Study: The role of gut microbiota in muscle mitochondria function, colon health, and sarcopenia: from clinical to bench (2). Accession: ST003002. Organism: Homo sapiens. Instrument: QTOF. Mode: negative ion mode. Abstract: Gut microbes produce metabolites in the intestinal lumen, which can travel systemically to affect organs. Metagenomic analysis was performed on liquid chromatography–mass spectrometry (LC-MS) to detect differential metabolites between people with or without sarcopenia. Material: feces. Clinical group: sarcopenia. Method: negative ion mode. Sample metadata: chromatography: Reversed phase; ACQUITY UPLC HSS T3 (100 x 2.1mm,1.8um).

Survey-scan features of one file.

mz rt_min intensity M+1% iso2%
199.902 9.06 2.6e2 - -
143.991 9.07 2.8e2 - -
269.211 9.08 5.2e2 - -
293.211 9.09 1.1e3 - -
471.346 9.09 4.6e2 - -
343.247 9.11 4.3e2 - -
524.298 9.11 3.2e2 - -
457.293 9.12 5.4e2 - -
411.266 9.13 5.7e2 - -
474.269 9.16 6.4e2 - -
447.251 9.17 4.9e2 - -
471.292 9.17 3.3e2 - -
650.865 9.21 4.6e2 - -
429.296 9.22 3.6e2 - -
333.219 9.23 5.2e2 - -
103.977 9.25 8.5e2 - -
313.237 9.26 8.6e2 - -
457.292 9.26 7.8e2 - -
433.248 9.26 5.4e2 - -
435.310 9.27 8.4e2 - -
773.567 9.27 6.4e2 - -
471.277 9.27 4.6e2 - -
460.267 9.28 1.2e3 27 -
515.206 9.28 2.8e2 - -
612.893 9.28 2.8e2 - -
547.275 9.30 8.5e2 - -
925.602 9.30 5.1e2 - -
160.936 9.33 3.5e2 - -
544.313 9.33 4.3e2 - -
786.837 9.33 2.8e2 - -
571.334 9.34 6.6e2 - -
626.273 9.34 4.2e2 - -
197.906 9.34 3.2e2 - -
568.359 9.35 7.7e2 - -
245.895 9.35 5.2e2 - -
269.211 9.36 4.6e2 - -
507.312 9.36 3.0e2 - -
201.802 9.36 2.8e2 - -
225.926 9.37 4.8e2 - -
466.301 9.38 3.4e2 - -
429.239 9.38 3.1e2 - -
456.258 9.39 4.9e2 - -
770.860 9.39 3.8e2 - -
59.015 9.41 1.3e3 - -
197.962 9.41 5.6e2 - -
257.211 9.43 4.6e2 - -
373.274 9.43 1.2e3 24 -
387.229 9.45 5.5e2 - -
216.881 9.48 2.6e2 - -
983.989 9.53 3.5e2 - -
222.952 9.53 3.3e2 - -
164.837 9.53 3.1e2 - -
201.906 9.54 6.2e2 - -
249.963 9.54 2.7e2 - -
209.948 9.55 7.7e2 - -
279.233 9.55 6.0e2 - -
160.935 9.55 3.1e2 - -
281.172 9.56 7.6e2 - -
526.373 9.56 3.9e2 - -
269.211 9.56 3.8e2 - -
1022.535 9.58 4.1e2 - -
138.019 9.58 3.0e2 - -
303.195 9.59 4.2e2 - -
257.212 9.60 7.9e2 - -
786.839 9.60 3.1e2 - -
450.297 9.61 7.3e2 - -
365.227 9.61 4.0e2 - -
363.230 9.62 1.5e3 - -
213.186 9.62 1.2e3 - -
249.186 9.63 5.1e2 - -
174.966 9.63 2.5e2 - -
323.235 9.64 6.4e2 - -
537.323 9.65 4.4e2 - -
119.947 9.65 3.2e2 - -
983.989 9.67 3.2e2 - -
227.201 9.68 4.1e2 - -
164.836 9.68 2.8e2 - -
335.235 9.70 5.7e2 - -
236.817 9.70 2.9e2 - -
612.893 9.71 2.8e2 - -
433.247 9.73 7.0e2 - -
212.910 9.73 5.2e2 - -
101.925 9.73 4.7e2 - -
97.931 9.73 7.0e2 - -
162.914 9.73 4.6e2 - -
216.880 9.73 4.0e2 - -
786.838 9.73 3.0e2 - -
463.181 9.74 6.9e2 - -
515.207 9.74 5.8e2 - -
199.850 9.74 4.1e2 - -
113.926 9.74 2.6e2 - -
973.417 9.75 6.2e2 68 -
217.854 9.75 5.9e2 - -
560.191 9.78 6.8e2 - -
457.292 9.78 5.0e2 - -
727.549 9.79 4.9e2 - -
213.186 9.81 3.7e2 - -
271.227 9.81 3.4e2 - -
82.954 9.81 2.5e2 - -
480.307 9.82 5.0e2 - -
253.793 9.82 4.4e2 - -
357.216 9.84 4.9e2 - -
101.002 9.84 3.8e2 - -
381.260 9.85 9.7e2 - -
621.505 9.85 5.2e2 - -
311.167 9.85 3.5e2 - -
255.791 9.86 3.4e2 - -
153.868 9.88 8.6e2 - -
155.865 9.89 6.1e2 - -
980.011 9.89 3.3e2 - -
209.948 9.91 3.9e2 - -
236.817 9.91 3.5e2 - -
409.250 9.92 1.3e3 32 38
118.926 9.92 1.2e3 - -
701.533 9.92 6.8e2 59 -
747.552 9.92 5.7e2 - -
458.250 9.92 4.9e2 - -
455.277 9.93 3.5e2 - -
387.229 9.94 8.9e2 - -
411.272 9.95 7.1e2 - -
476.313 9.97 8.9e2 - -
199.850 9.97 4.0e2 - -
201.906 9.97 6.1e2 - -
255.791 9.97 3.4e2 - -
101.002 9.98 3.8e2 - -
253.793 9.99 5.0e2 - -
141.017 9.99 4.2e2 - -
227.201 10.01 5.4e2 - -
225.185 10.02 5.0e2 - -
265.147 10.03 7.7e2 - -
249.962 10.03 3.2e2 - -
297.153 10.06 6.0e2 - -
243.899 10.07 3.0e2 - -
82.954 10.07 2.7e2 - -
333.218 10.08 9.1e2 - -
395.279 10.08 7.0e2 - -
379.245 10.08 3.9e2 - -
382.219 10.08 3.7e2 - -
236.817 10.08 2.7e2 - -
373.232 10.12 5.7e2 - -
101.925 10.12 3.3e2 - -
335.258 10.12 7.9e2 - -
275.237 10.13 1.1e3 29 -
371.278 10.13 3.5e2 - -
271.226 10.15 7.4e2 - -
439.245 10.15 3.0e2 - -
786.839 10.17 2.8e2 - -
251.201 10.20 5.7e2 - -
376.276 10.20 3.2e2 - -
351.230 10.21 1.3e3 - -
353.226 10.21 4.5e2 - -
114.990 10.22 3.1e2 - -
138.890 10.22 2.6e2 - -
297.152 10.23 2.8e2 - -
236.816 10.25 3.6e2 - -
507.312 10.26 4.6e2 - -
786.839 10.27 2.6e2 - -
256.845 10.28 3.8e2 - -
439.214 10.28 3.6e2 - -
138.890 10.28 3.5e2 - -
249.962 10.30 3.4e2 - -
373.295 10.33 4.3e2 - -
612.893 10.35 3.3e2 - -
255.790 10.36 4.0e2 - -
297.243 10.37 8.4e2 - -
199.850 10.38 3.9e2 - -
239.201 10.39 8.8e2 - -
413.289 10.39 8.8e2 - -
389.245 10.39 8.5e2 - -
391.243 10.39 2.7e2 - -
301.216 10.40 3.1e2 - -
373.293 10.41 3.3e2 - -
59.015 10.43 1.3e3 - -
786.838 10.43 2.7e2 - -
277.252 10.44 5.1e2 - -
469.256 10.45 3.5e2 - -
437.198 10.46 6.2e2 - -
615.497 10.47 6.5e2 - -
153.868 10.48 9.4e2 - -
253.793 10.49 7.9e2 - -
101.925 10.49 4.5e2 - -
155.865 10.50 6.6e2 - -
768.861 10.50 4.7e2 - -
313.194 10.51 4.4e2 - -
255.790 10.51 5.1e2 - -
160.938 10.56 3.1e2 - -
284.267 10.57 6.2e2 - -
347.235 10.57 4.5e2 - -
84.939 10.61 3.4e2 - -
174.967 10.62 3.1e2 - -
199.850 10.63 4.1e2 - -
197.962 10.67 2.5e2 - -
114.989 10.69 3.1e2 - -
154.943 10.72 5.3e2 - -
466.305 10.73 2.8e2 - -
599.365 10.74 8.4e2 - -
174.967 10.79 3.7e2 - -
311.168 10.83 1.0e3 - -
351.266 10.84 1.5e3 18 35
375.310 10.84 6.4e2 - -
413.245 10.85 6.7e2 - -
84.938 10.86 2.9e2 - -
253.217 10.87 8.7e2 - -
195.811 10.90 2.9e2 - -
155.865 10.90 3.1e2 - -
469.911 10.92 2.9e2 - -
236.816 10.96 5.4e2 - -
199.850 11.01 3.8e2 - -
101.925 11.03 4.0e2 - -
84.938 11.04 5.8e2 - -
138.890 11.04 5.6e2 - -
481.297 11.04 4.9e2 - -
174.967 11.04 3.6e2 - -
365.245 11.05 8.9e2 - -
114.989 11.05 3.1e2 - -
379.157 11.05 5.1e2 - -
159.919 11.05 4.9e2 - -
258.864 11.08 5.5e2 - -
417.275 11.08 5.1e2 - -
241.216 11.10 6.2e2 - -
162.913 11.10 7.4e2 - -
113.926 11.14 4.9e2 - -
156.944 11.15 8.2e2 - -
417.258 11.15 4.0e2 - -
415.260 11.15 1.1e3 - -
500.912 11.20 5.0e2 - -
197.962 11.20 2.8e2 - -
255.790 11.21 3.9e2 - -
153.868 11.23 1.1e3 - -
155.865 11.23 8.6e2 - -
253.793 11.25 6.1e2 - -
325.183 11.26 1.1e3 - -
146.966 11.26 3.2e2 - -
786.837 11.30 3.0e2 - -
466.305 11.31 5.3e2 - -
469.911 11.35 3.0e2 - -
339.199 11.37 5.7e2 - -
236.817 11.39 4.5e2 - -
174.967 11.39 3.7e2 - -
79.958 11.43 2.7e2 - -
114.990 11.44 4.0e2 - -
786.837 11.45 3.1e2 - -
155.865 11.46 3.7e2 - -
113.926 11.46 3.6e2 - -
146.966 11.47 4.0e2 - -
235.820 11.47 2.8e2 - -
110.984 11.53 1.0e3 - -
258.863 11.54 5.7e2 - -
138.890 11.54 3.6e2 - -
97.931 11.54 3.2e2 - -
114.990 11.55 3.8e2 - -
355.157 11.56 6.5e2 - -
84.939 11.57 4.1e2 - -
226.977 11.59 7.9e2 - -
174.967 11.61 4.4e2 - -
311.168 11.62 2.8e2 - -
364.938 11.66 7.2e2 - -
786.839 11.68 3.1e2 - -
983.989 11.69 3.0e2 - -
258.863 11.69 4.4e2 - -
299.906 11.69 3.0e2 - -
138.890 11.70 3.7e2 - -
190.944 11.70 3.3e2 - -
137.892 11.71 1.4e3 - -
340.866 11.71 4.1e2 - -
216.853 11.72 5.6e2 - -
162.913 11.73 3.6e2 - -
101.925 11.73 3.2e2 - -
160.938 11.74 5.2e2 - -
97.931 11.74 3.7e2 - -
634.888 11.75 5.8e2 - -
60.988 11.78 5.5e2 - -
284.931 11.79 6.5e2 - -
249.963 11.81 4.6e2 - -
299.906 11.84 3.6e2 - -
770.861 11.88 4.4e2 - -
520.908 11.89 9.9e2 - -
204.970 11.90 5.9e2 - -
114.989 11.92 4.2e2 - -
190.944 11.92 4.0e2 - -
514.891 11.94 1.1e3 - -
650.865 11.94 5.9e2 - -
393.892 11.95 1.5e3 - -
79.958 11.95 3.5e2 - -
499.915 11.96 7.4e2 - -
363.941 11.98 9.1e2 - -
1036.991 11.99 7.0e2 - -
529.866 11.99 6.0e2 - -
612.893 11.99 4.7e2 - -
469.911 11.99 3.0e2 - -
190.944 12.01 2.9e2 - -
268.953 12.03 9.3e2 - -
955.968 12.03 2.8e2 - -
103.977 12.07 1.1e3 - -
201.906 12.07 1.0e3 - -
197.962 12.07 1.0e3 - -
156.944 12.07 7.3e2 - -
97.931 12.07 5.9e2 - -
485.281 12.07 4.9e2 - -
119.947 12.08 9.6e2 - -
79.958 12.08 4.8e2 - -
198.931 12.08 5.3e2 - -
101.002 12.09 1.4e3 - -
351.250 12.10 1.5e3 - -
445.254 12.10 8.2e2 - -
255.232 12.10 7.1e2 - -
493.292 12.10 6.3e2 - -
138.019 12.10 4.7e2 - -
463.010 12.12 6.1e2 - -
381.007 12.13 1.2e3 - -
441.017 12.13 1.4e3 30 -
201.957 12.13 8.4e2 - -
538.995 12.13 5.8e2 - -
523.018 12.13 5.4e2 - -
254.997 12.13 4.4e2 - -
427.236 12.13 4.2e2 - -
157.035 12.14 1.3e3 - -
599.005 12.14 1.1e3 - -
346.011 12.14 9.4e2 - -
397.007 12.14 7.3e2 - -
696.981 12.14 3.8e2 - -
361.988 12.15 9.8e2 - -
334.975 12.15 7.3e2 - -
756.992 12.15 5.2e2 - -
674.991 12.16 1.3e3 29 -
848.955 12.16 1.1e3 - -
156.982 12.16 8.7e2 - -
982.901 12.16 5.0e2 - -
832.979 12.16 4.7e2 - -
792.940 12.16 4.4e2 - -
412.985 12.16 4.0e2 - -
202.986 12.16 3.7e2 - -
652.923 12.16 3.2e2 - -
774.966 12.16 3.1e2 - -
354.938 12.16 3.1e2 - -
630.955 12.16 2.7e2 - -
772.971 12.17 1.5e3 - -
536.972 12.17 1.4e3 - -
708.940 12.17 1.2e3 - -
175.962 12.17 8.4e2 - -
710.937 12.17 7.6e2 - -
694.960 12.17 6.8e2 - -
930.959 12.17 4.8e2 - -
396.958 12.17 4.7e2 - -
650.934 12.17 3.8e2 - -
728.908 12.17 3.5e2 - -
712.935 12.17 2.9e2 - -
377.966 12.18 9.1e2 - -
790.943 12.18 8.7e2 - -
414.929 12.18 7.5e2 - -
554.945 12.18 7.1e2 - -
129.024 12.18 5.2e2 - -
568.925 12.18 5.0e2 - -
428.962 12.18 4.4e2 - -
570.921 12.18 4.2e2 - -
632.955 12.18 1.0e3 - -
174.993 12.18 8.6e2 - -
368.923 12.18 8.6e2 - -
370.918 12.18 5.8e2 - -
386.892 12.18 5.1e2 - -
388.888 12.18 5.0e2 - -
177.957 12.18 3.9e2 - -
634.951 12.18 3.5e2 - -
212.927 12.19 1.0e3 - -
474.967 12.19 8.9e2 - -
238.969 12.19 6.7e2 - -
131.973 12.19 5.8e2 - -
352.942 12.19 4.3e2 - -
239.945 12.19 4.3e2 - -
415.907 12.19 4.2e2 - -
476.963 12.19 3.4e2 - -
270.974 12.20 9.5e2 - -
221.024 12.20 5.3e2 - -
316.978 12.20 4.0e2 - -
210.931 12.21 1.3e3 - -
176.985 12.21 8.2e2 - -
413.912 12.21 5.8e2 - -
981.015 12.21 4.6e2 - -
263.035 12.21 4.5e2 - -
612.893 12.21 3.1e2 - -
379.961 12.22 7.7e2 - -
231.978 12.22 4.7e2 - -
181.072 12.22 3.9e2 - -
240.967 12.22 2.7e2 - -
786.841 12.22 2.6e2 - -
370.889 12.23 5.0e2 - -
190.980 12.23 4.5e2 - -
237.950 12.23 1.1e3 - -
204.000 12.24 9.5e2 - -
352.917 12.25 1.2e3 - -
381.957 12.25 4.7e2 - -
101.002 12.25 4.4e2 - -
170.907 12.25 3.1e2 - -
372.886 12.26 5.3e2 - -
143.991 12.26 3.9e2 - -
212.902 12.28 7.1e2 - -
350.947 12.28 5.5e2 - -
186.886 12.28 4.2e2 - -
215.901 12.28 3.8e2 - -
279.233 12.28 3.7e2 - -
